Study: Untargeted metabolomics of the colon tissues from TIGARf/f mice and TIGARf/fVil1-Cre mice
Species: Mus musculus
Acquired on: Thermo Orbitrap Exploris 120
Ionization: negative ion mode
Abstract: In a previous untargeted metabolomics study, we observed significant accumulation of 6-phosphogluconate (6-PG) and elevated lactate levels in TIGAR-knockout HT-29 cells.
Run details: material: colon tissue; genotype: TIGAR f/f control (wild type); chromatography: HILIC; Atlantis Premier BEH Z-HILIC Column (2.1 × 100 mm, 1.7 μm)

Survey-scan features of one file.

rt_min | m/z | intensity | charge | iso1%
0.50 | 273.0075 | 1.1e6 | - | -
0.50 | 583.3600 | 8.9e5 | - | -
0.50 | 72.9931 | 8.4e5 | - | -
0.50 | 335.1865 | 7.2e5 | - | -
0.50 | 479.2648 | 6.5e5 | - | -
0.50 | 885.5496 | 5.8e5 | - | -
0.50 | 463.1865 | 5.7e5 | - | -
0.50 | 342.2644 | 4.1e5 | - | -
0.50 | 552.2731 | 3.5e6 | 1 | 34
0.50 | 568.3621 | 3.4e6 | 1 | 33
0.50 | 565.3624 | 3.4e6 | 1 | 37
0.50 | 203.0020 | 2.8e6 | - | -
0.50 | 341.1963 | 2.7e6 | 1 | 17
0.50 | 511.3041 | 2.6e6 | - | -
0.50 | 506.2887 | 2.5e6 | - | -
0.50 | 463.3425 | 1.6e6 | 1 | 30
0.50 | 263.1288 | 1.5e6 | - | -
0.50 | 203.1441 | 1.1e6 | - | -
0.50 | 223.1704 | 1.1e6 | - | -
0.50 | 566.3823 | 1.0e6 | - | -
0.50 | 379.2485 | 1.0e6 | - | -
0.50 | 225.1496 | 1.0e6 | - | -
0.50 | 427.3213 | 9.5e5 | - | -
0.50 | 626.3461 | 9.1e5 | - | -
0.50 | 229.1809 | 9.0e5 | - | -
0.50 | 377.2348 | 8.9e5 | - | -
0.50 | 244.1376 | 7.4e5 | - | -
0.50 | 530.3015 | 7.3e5 | - | -
0.50 | 530.2894 | 6.2e5 | - | -
0.50 | 857.5182 | 4.4e5 | - | -
0.51 | 271.2068 | 2.8e6 | - | -
0.51 | 215.1653 | 2.8e6 | 1 | 23
0.51 | 287.2228 | 2.7e6 | - | -
0.51 | 557.2890 | 2.3e6 | 1 | 38
0.51 | 884.6019 | 2.2e6 | 1 | 38
0.51 | 533.2885 | 2.1e6 | 1 | 26
0.51 | 563.3467 | 1.8e6 | - | -
0.51 | 604.3628 | 1.7e6 | 1 | 41
0.51 | 847.6094 | 1.7e6 | - | -
0.51 | 485.2907 | 1.7e6 | - | -
0.51 | 561.3307 | 1.7e6 | - | -
0.51 | 504.2732 | 1.6e6 | 1 | 41
0.51 | 251.1289 | 1.4e6 | - | -
0.51 | 339.2534 | 1.4e6 | - | -
0.51 | 237.1496 | 1.3e6 | - | -
0.51 | 273.1344 | 1.3e6 | - | -
0.51 | 297.1344 | 1.3e6 | - | -
0.51 | 155.1078 | 1.3e6 | - | -
0.51 | 461.3269 | 1.2e6 | - | -
0.51 | 479.3376 | 1.2e6 | - | -
0.51 | 387.2536 | 1.2e6 | - | -
0.51 | 477.3220 | 1.2e6 | - | -
0.51 | 349.2014 | 1.2e6 | - | -
0.51 | 201.1496 | 1.1e6 | - | -
0.51 | 235.1340 | 1.1e6 | - | -
0.51 | 849.6242 | 1.0e6 | - | -
0.51 | 566.3463 | 9.2e5 | - | -
0.51 | 526.2577 | 8.9e5 | - | -
0.51 | 281.1758 | 8.2e5 | - | -
0.51 | 505.2572 | 8.2e5 | - | -
0.51 | 497.2884 | 7.5e5 | - | -
0.51 | 181.1234 | 7.4e5 | - | -
0.51 | 129.0558 | 7.4e5 | - | -
0.51 | 495.2725 | 6.9e5 | - | -
0.51 | 433.2957 | 5.8e5 | - | -
0.51 | 167.1077 | 5.1e5 | - | -
0.51 | 495.3320 | 5.1e5 | - | -
0.51 | 387.1939 | 3.8e5 | - | -
0.51 | 504.3094 | 3.6e6 | 1 | 24
0.51 | 357.2640 | 3.6e6 | 1 | 23
0.51 | 393.0644 | 3.5e6 | - | -
0.51 | 912.6331 | 3.3e6 | 1 | 58
0.51 | 187.1340 | 2.9e6 | - | -
0.51 | 371.2433 | 2.9e6 | 1 | 30
0.51 | 189.1285 | 2.5e6 | - | -
0.51 | 199.1340 | 2.3e6 | - | -
0.51 | 185.1183 | 2.3e6 | - | -
0.51 | 502.2937 | 2.2e6 | 1 | 40
0.51 | 489.3220 | 2.0e6 | 1 | 42
0.51 | 283.1915 | 2.0e6 | - | -
0.51 | 381.2642 | 1.8e6 | - | -
0.51 | 540.3668 | 1.8e6 | 1 | 35
0.51 | 177.0921 | 1.7e6 | - | -
0.51 | 98.5138 | 1.7e6 | - | -
0.51 | 481.2569 | 1.7e6 | - | -
0.51 | 274.1119 | 1.6e6 | - | -
0.51 | 466.2938 | 1.6e6 | - | -
0.51 | 271.1551 | 1.6e6 | - | -
0.51 | 269.1759 | 1.6e6 | - | -
0.51 | 743.5106 | 1.6e6 | - | -
0.51 | 317.0337 | 1.4e6 | - | -
0.51 | 181.1598 | 1.4e6 | - | -
0.51 | 360.1951 | 1.4e6 | - | -
0.51 | 255.1602 | 1.3e6 | - | -
0.51 | 429.1949 | 1.3e6 | - | -
0.51 | 503.3378 | 1.2e6 | - | -
0.51 | 97.8219 | 1.2e6 | - | -
0.51 | 303.1639 | 1.1e6 | - | -
0.51 | 420.2516 | 1.1e6 | - | -
0.51 | 846.5500 | 1.1e6 | - | -
0.51 | 447.3113 | 1.1e6 | - | -
0.51 | 367.2121 | 1.1e6 | - | -
0.51 | 301.1576 | 1.0e6 | - | -
0.51 | 317.2122 | 9.9e5 | - | -
0.51 | 475.3062 | 9.8e5 | - | -
0.51 | 211.1340 | 9.6e5 | - | -
0.51 | 325.2385 | 9.5e5 | - | -
0.51 | 218.9969 | 9.4e5 | - | -
0.51 | 259.1915 | 9.2e5 | - | -
0.51 | 301.1224 | 9.1e5 | - | -
0.51 | 973.6254 | 8.8e5 | - | -
0.51 | 629.3330 | 8.4e5 | - | -
0.51 | 565.3019 | 8.4e5 | - | -
0.51 | 361.2051 | 7.4e5 | - | -
0.51 | 395.2435 | 7.4e5 | - | -
0.51 | 271.1915 | 7.2e5 | - | -
0.51 | 449.2906 | 7.0e5 | - | -
0.51 | 438.2621 | 7.0e5 | - | -
0.51 | 434.2675 | 6.9e5 | - | -
0.51 | 267.1601 | 6.8e5 | - | -
0.51 | 523.3640 | 6.0e5 | - | -
0.51 | 517.3168 | 5.8e5 | - | -
0.51 | 515.3040 | 5.8e5 | - | -
0.51 | 966.6437 | 5.5e5 | - | -
0.51 | 365.1964 | 5.2e5 | - | -
0.51 | 565.3750 | 4.3e5 | - | -
0.52 | 367.2484 | 3.6e6 | - | -
0.52 | 522.2834 | 3.2e6 | - | -
0.52 | 487.3063 | 2.8e6 | - | -
0.52 | 373.2591 | 2.7e6 | - | -
0.52 | 345.2276 | 2.5e6 | - | -
0.52 | 359.2796 | 2.5e6 | - | -
0.52 | 450.2066 | 2.3e6 | - | -
0.52 | 381.1915 | 2.2e6 | - | -
0.52 | 613.3744 | 2.1e6 | - | -
0.52 | 438.2988 | 2.1e6 | - | -
0.52 | 863.6044 | 2.0e6 | 1 | 67
0.52 | 449.3269 | 2.0e6 | - | -
0.52 | 427.2617 | 1.9e6 | - | -
0.52 | 296.0822 | 1.9e6 | - | -
0.52 | 403.2697 | 1.8e6 | - | -
0.52 | 688.3752 | 1.8e6 | - | -
0.52 | 301.2022 | 1.6e6 | - | -
0.52 | 227.1290 | 1.6e6 | - | -
0.52 | 465.2853 | 1.6e6 | - | -
0.52 | 397.1862 | 1.6e6 | - | -
0.52 | 781.5625 | 1.4e6 | - | -
0.52 | 87.0648 | 1.4e6 | - | -
0.52 | 270.1170 | 1.4e6 | - | -
0.52 | 551.2544 | 1.3e6 | - | -
0.52 | 299.1864 | 1.3e6 | - | -
0.52 | 229.1445 | 1.3e6 | - | -
0.52 | 424.2466 | 1.2e6 | - | -
0.52 | 409.2356 | 1.2e6 | - | -
0.52 | 403.2486 | 1.2e6 | - | -
0.52 | 505.3532 | 1.1e6 | - | -
0.52 | 339.1807 | 1.1e6 | - | -
0.52 | 80.9652 | 1.1e6 | - | -
0.52 | 499.2666 | 1.1e6 | - | -
0.52 | 323.2229 | 1.0e6 | - | -
0.52 | 397.2590 | 9.5e5 | - | -
0.52 | 637.3523 | 9.2e5 | - | -
0.52 | 631.3486 | 9.0e5 | - | -
0.52 | 98.6253 | 8.7e5 | - | -
0.52 | 464.2780 | 8.3e5 | - | -
0.52 | 468.2729 | 7.9e5 | - | -
0.52 | 201.1132 | 7.9e5 | - | -
0.52 | 422.2674 | 7.6e5 | - | -
0.52 | 568.2680 | 7.2e5 | - | -
0.52 | 409.2957 | 7.0e5 | - | -
0.52 | 521.3479 | 6.9e5 | - | -
0.52 | 606.9280 | 6.7e5 | - | -
0.52 | 457.2805 | 6.7e5 | - | -
0.52 | 393.2278 | 5.8e5 | - | -
0.52 | 365.2326 | 5.6e5 | - | -
0.52 | 138.5874 | 5.5e5 | - | -
0.52 | 141.0921 | 5.0e5 | - | -
0.52 | 975.6373 | 5.0e5 | - | -
0.52 | 195.1026 | 4.7e5 | - | -
0.52 | 473.2890 | 2.6e6 | 1 | 26
0.52 | 451.3062 | 2.4e6 | 1 | 30
0.52 | 401.1635 | 2.3e6 | - | -
0.52 | 343.2120 | 1.9e6 | - | -
0.52 | 290.1433 | 1.8e6 | - | -
0.52 | 595.2889 | 1.7e6 | 1 | 25
0.52 | 570.3411 | 1.6e6 | 1 | 37
0.52 | 872.6019 | 1.2e6 | - | -
0.52 | 621.3049 | 1.1e6 | - | -
0.52 | 383.2224 | 9.2e5 | - | -
0.52 | 498.2896 | 8.0e5 | - | -
0.52 | 383.2433 | 7.4e5 | - | -
0.52 | 423.2747 | 7.4e5 | - | -
0.52 | 375.1842 | 7.4e5 | - | -
0.52 | 429.2587 | 6.4e5 | - | -
0.52 | 551.3956 | 6.4e5 | - | -
0.52 | 303.2177 | 5.3e5 | - | -
0.52 | 83.0251 | 4.7e5 | - | -
0.53 | 571.2888 | 2.5e6 | - | -
0.53 | 553.3344 | 1.5e6 | - | -
0.53 | 159.1027 | 7.9e5 | - | -
